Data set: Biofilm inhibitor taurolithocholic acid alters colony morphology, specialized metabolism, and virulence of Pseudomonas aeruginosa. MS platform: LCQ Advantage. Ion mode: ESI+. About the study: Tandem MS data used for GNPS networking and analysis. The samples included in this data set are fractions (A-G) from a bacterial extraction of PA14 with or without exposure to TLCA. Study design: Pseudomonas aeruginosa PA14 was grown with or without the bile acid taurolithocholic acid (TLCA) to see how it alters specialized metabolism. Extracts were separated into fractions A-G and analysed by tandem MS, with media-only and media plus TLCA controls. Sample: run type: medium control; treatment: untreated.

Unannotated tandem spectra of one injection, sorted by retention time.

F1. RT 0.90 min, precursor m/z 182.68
82.34 12
98.49 55
104.84 36
126.70 164
138.56 24
153.95 28
154.67 999
164.79 47
182.89 103

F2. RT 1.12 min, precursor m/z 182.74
94.95 15
98.66 14
112.94 41
122.81 13
126.17 51
126.82 152
153.86 29
154.63 999
163.70 29
164.73 48
182.62 105

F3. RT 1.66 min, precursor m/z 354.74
178.65 134
266.74 121
284.52 999
338.73 40
354.83 115

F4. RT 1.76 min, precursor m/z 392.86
112.87 52
113.60 10
121.15 13
143.09 16
148.83 873
149.83 501
150.75 45
152.87 22
160.06 36
166.68 330
167.69 329
168.70 17
194.59 13
254.33 19
257.55 11
260.00 92
261.18 281
276.51 26
278.61 542
279.64 999
280.57 67

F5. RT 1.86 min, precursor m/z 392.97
112.62 87
113.70 34
148.84 999
149.91 637
150.74 27
164.21 42
166.61 642
167.76 337
168.71 105
257.36 12
260.04 185
261.25 398
262.19 30
278.73 316
279.70 895
280.91 114

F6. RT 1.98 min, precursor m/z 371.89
128.80 52
129.53 25
146.74 92
148.77 39
239.99 70
258.16 13
284.67 15
312.83 41
354.72 999
355.77 788

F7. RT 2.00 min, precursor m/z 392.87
112.26 91
112.86 14
148.88 999
149.89 529
150.83 130
166.68 394
167.68 305
168.75 59
211.11 21
259.10 48
260.25 382
261.21 414
262.60 89
276.36 47
278.68 502
279.66 757
280.56 55

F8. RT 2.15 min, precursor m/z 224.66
82.39 222
127.63 244
142.83 516
160.84 173
177.58 244
180.80 364
196.60 365
206.77 999
207.93 345
211.01 231
224.57 100

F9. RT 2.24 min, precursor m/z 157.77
71.33 13
82.74 13
96.83 10
100.84 14
111.84 999
112.81 14
113.84 13
116.56 28
119.34 62
120.23 226
120.94 26
121.85 13
124.77 87
125.65 19
127.20 70
127.84 27
135.15 23
138.57 142
140.67 16
157.85 88

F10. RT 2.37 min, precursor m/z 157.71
54.80 39
57.59 55
80.59 36
87.78 61
100.76 172
102.20 40
110.86 87
111.82 999
115.03 114
120.01 183
120.88 70
124.80 157
125.70 39
126.35 17
127.41 61
129.73 30
138.17 63
138.88 247
139.87 91
141.14 37
157.84 424

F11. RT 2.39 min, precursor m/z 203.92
69.70 20
127.07 37
128.91 58
132.75 24
146.61 48
157.68 999
167.50 20
168.40 92
174.70 11
185.49 112
186.63 150
188.91 19
189.80 22
203.76 92

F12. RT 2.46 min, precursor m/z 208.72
117.03 18
134.72 11
172.79 160
176.62 10
190.77 143
191.69 999
208.89 32

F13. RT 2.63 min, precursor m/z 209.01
94.79 25
98.72 75
133.16 15
134.73 93
148.75 41
162.89 84
164.55 22
172.78 429
173.63 115
189.80 31
191.11 798
191.80 999
194.38 32
208.81 458

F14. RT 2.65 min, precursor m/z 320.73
199.84 14
221.65 23
228.79 427
246.26 999
256.85 10
260.38 186
263.67 30
288.63 33
291.53 11
306.01 37
310.27 24

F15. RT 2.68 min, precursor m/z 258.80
103.80 14
147.37 90
166.49 139
184.79 16
198.90 27
216.67 17
221.81 13
222.79 999
223.83 11
236.62 44
240.78 121
242.14 31

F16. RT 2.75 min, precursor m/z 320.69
201.60 18
206.28 50
214.57 11
228.65 458
239.49 15
243.98 48
245.45 45
246.39 999
248.21 22
259.60 55
260.32 144
261.41 36
263.17 30
274.92 12
276.07 16
284.51 12
288.70 27
304.20 13

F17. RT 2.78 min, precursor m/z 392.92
112.32 17
113.51 59
121.16 18
122.03 10
148.91 999
149.90 494
151.01 88
162.69 25
166.70 468
167.71 314
168.67 29
180.49 51
193.63 11
244.18 24
259.48 171
260.45 222
261.33 354
278.70 550
279.66 796
280.76 53
361.05 31
374.49 24
390.21 26

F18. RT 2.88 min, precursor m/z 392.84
112.42 16
113.68 29
120.65 13
148.93 999
149.91 343
150.90 24
162.97 34
166.61 459
167.60 139
181.56 23
231.62 19
258.54 27
259.84 42
260.59 84
261.41 172
262.40 24
278.65 226
279.71 685
280.65 26
291.23 29
299.54 13
312.45 13
354.55 26

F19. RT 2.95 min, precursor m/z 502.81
229.12 443
278.52 212
390.62 50
410.95 120
440.02 218
443.60 999
456.41 453
463.14 216
484.32 86

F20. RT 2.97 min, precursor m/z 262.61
168.45 450
195.04 835
213.90 999
223.91 319
226.54 820
232.17 93
241.15 118
244.58 877
249.69 534
262.97 496

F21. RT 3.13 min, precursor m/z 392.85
113.38 37
120.61 25
121.81 20
148.82 999
149.86 648
150.99 126
163.09 45
165.50 23
166.64 498
167.77 315
180.74 25
251.00 28
259.48 179
260.44 214
261.41 234
277.62 21
278.66 939
279.71 995
280.72 86
298.70 18
331.62 36
348.50 36
350.16 103
372.54 21
374.63 39
382.96 55

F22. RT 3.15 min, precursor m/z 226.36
86.82 49
108.70 77
169.69 49
179.78 88
197.03 425
204.33 435
207.82 128
208.80 999

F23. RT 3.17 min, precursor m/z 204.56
150.82 122
157.70 74
158.64 75
160.74 316
167.47 69
168.67 61
169.59 332
173.60 44
186.55 999
204.88 346

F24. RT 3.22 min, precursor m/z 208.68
134.51 175
161.47 196
162.86 147
172.71 247
175.72 90
176.36 87
178.73 58
179.72 100
180.60 179
190.58 259
191.67 999
193.72 53
208.77 206

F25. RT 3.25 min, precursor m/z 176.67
113.88 23
117.98 113
129.74 66
130.75 999
147.64 125
148.47 833
158.70 328
159.88 26
162.49 126
166.66 36
176.69 899

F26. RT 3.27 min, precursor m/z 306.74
134.97 198
156.93 368
180.43 269
194.76 557
213.48 761
215.94 120
224.02 122
239.60 126
244.57 217
259.98 46
260.95 414
270.84 677
271.45 51
275.80 999
276.99 290
277.59 125
287.75 244
304.21 318

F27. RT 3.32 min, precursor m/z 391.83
112.64 31
148.16 11
148.87 999
165.38 13
166.66 467
180.76 23
258.58 15
259.67 55
260.49 218
277.61 25
278.64 770
279.77 19

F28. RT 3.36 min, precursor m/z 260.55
144.67 158
146.83 81
160.10 268
176.88 115
184.92 48
186.68 43
200.06 121
200.93 84
213.76 144
216.87 68
219.25 100
220.43 629
222.85 999
223.98 254
225.94 75
227.89 97
239.62 143
242.41 341
243.20 36

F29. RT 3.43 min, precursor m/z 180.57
104.67 143
116.46 81
117.62 66
120.95 23
122.64 88
134.79 48
139.08 42
148.81 183
150.60 61
152.86 56
162.61 999
166.81 34
176.43 93
180.85 263

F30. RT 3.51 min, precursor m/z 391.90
112.54 47
148.88 999
166.63 575
167.82 13
259.32 13
260.38 389
277.55 28
278.63 962
279.56 28

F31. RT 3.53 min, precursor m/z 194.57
88.62 413
126.74 482
132.72 362
148.68 214
150.44 92
151.44 148
161.55 475
163.02 197
165.82 196
166.99 56
170.52 97
176.06 187
176.74 600
179.50 999
194.90 274

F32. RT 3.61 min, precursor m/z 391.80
112.49 21
113.50 10
148.86 999
149.66 26
166.65 460
259.97 174
260.59 148
275.80 13
276.69 10
277.42 28
278.63 870

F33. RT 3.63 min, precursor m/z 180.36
116.32 77
117.58 131
122.82 62
133.25 13
134.50 27
138.49 47
146.71 20
148.11 27
148.74 151
152.33 91
161.72 30
162.68 999
164.32 16
165.48 73
166.42 47

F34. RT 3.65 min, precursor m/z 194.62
88.62 320
93.97 290
106.73 52
132.58 248
139.14 130
144.33 60
150.50 50
152.63 98
157.73 133
160.57 181
161.55 188
162.35 112
166.80 999
175.43 117
176.63 695
179.69 717
180.41 117
181.48 254
194.91 190

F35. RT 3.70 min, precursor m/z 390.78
112.54 20
148.89 999
166.65 502
180.67 23
258.25 11
259.63 46
260.38 179
278.65 683
376.65 11

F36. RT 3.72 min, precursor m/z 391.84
112.54 41
148.87 999
149.82 33
162.73 19
165.50 20
166.63 487
179.78 19
258.33 11
259.23 35
259.89 87
260.49 236
261.41 20
277.65 15
278.62 931
279.74 23
346.66 16
363.02 10

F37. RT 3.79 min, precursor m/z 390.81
148.86 999
163.33 13
166.65 510
259.62 52
260.41 140
277.66 10
278.63 714
279.64 12
357.51 10
366.67 18

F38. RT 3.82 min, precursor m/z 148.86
72.81 132
73.45 18
101.77 72
116.53 999
120.68 128
129.95 72
131.10 43
134.49 421
137.27 21
148.77 912

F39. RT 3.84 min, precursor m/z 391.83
112.60 29
148.87 938
149.73 15
162.76 17
165.33 14
165.98 23
166.67 437
167.64 18
258.84 15
259.67 34
260.42 283
276.56 11
278.62 999
279.69 14
316.52 13

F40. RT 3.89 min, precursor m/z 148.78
72.71 132
101.75 76
116.44 999
120.58 171
122.59 84
129.70 44
130.76 77
134.36 375
148.79 737
